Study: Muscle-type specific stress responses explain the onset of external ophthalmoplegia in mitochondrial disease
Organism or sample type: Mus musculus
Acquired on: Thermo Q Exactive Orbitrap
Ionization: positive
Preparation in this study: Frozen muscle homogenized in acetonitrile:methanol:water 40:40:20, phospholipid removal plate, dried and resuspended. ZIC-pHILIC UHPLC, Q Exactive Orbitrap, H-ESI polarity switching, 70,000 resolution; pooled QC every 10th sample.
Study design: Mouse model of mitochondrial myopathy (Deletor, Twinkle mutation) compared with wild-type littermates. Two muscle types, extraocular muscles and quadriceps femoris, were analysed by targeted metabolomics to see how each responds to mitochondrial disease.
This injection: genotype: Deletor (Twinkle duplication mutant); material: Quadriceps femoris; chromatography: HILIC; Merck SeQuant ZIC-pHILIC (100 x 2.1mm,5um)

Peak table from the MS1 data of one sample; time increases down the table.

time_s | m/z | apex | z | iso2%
355 | 200.128 | 2.4e5 | - | -
355 | 242.984 | 2.3e5 | - | -
355 | 146.081 | 2.1e5 | - | -
355 | 410.975 | 2.1e5 | - | -
355 | 209.154 | 1.7e5 | - | -
355 | 203.224 | 1.6e5 | - | -
355 | 90.091 | 1.6e5 | - | -
357 | 182.104 | 1.2e6 | - | -
357 | 240.109 | 9.7e5 | - | -
357 | 154.072 | 5.0e5 | - | -
357 | 175.999 | 2.5e5 | - | -
357 | 250.105 | 2.4e5 | - | -
357 | 234.134 | 1.9e5 | - | -
357 | 216.067 | 1.6e5 | - | -
357 | 149.023 | 1.5e5 | - | -
357 | 129.103 | 1.3e5 | - | -
358 | 119.035 | 7.5e5 | - | -
358 | 58.065 | 6.6e5 | - | -
358 | 221.003 | 5.9e5 | - | -
358 | 161.092 | 4.4e5 | - | -
358 | 72.081 | 4.1e5 | - | -
358 | 118.050 | 4.1e5 | - | -
358 | 147.959 | 3.5e5 | - | -
358 | 213.124 | 3.5e5 | - | -
358 | 310.176 | 3.5e5 | - | -
358 | 76.039 | 3.2e5 | - | -
358 | 165.014 | 3.0e5 | - | -
358 | 146.106 | 2.8e5 | - | -
358 | 213.931 | 2.5e5 | - | -
358 | 302.948 | 2.5e5 | - | -
358 | 143.032 | 2.3e5 | - | -
358 | 296.063 | 2.3e5 | - | -
358 | 160.062 | 2.0e5 | - | -
358 | 55.029 | 2.0e5 | - | -
358 | 148.097 | 2.0e5 | - | -
358 | 84.081 | 1.8e5 | - | -
358 | 198.088 | 1.5e5 | - | -
359 | 228.098 | 1.0e6 | - | -
359 | 107.967 | 9.9e5 | - | -
359 | 264.992 | 6.6e5 | - | -
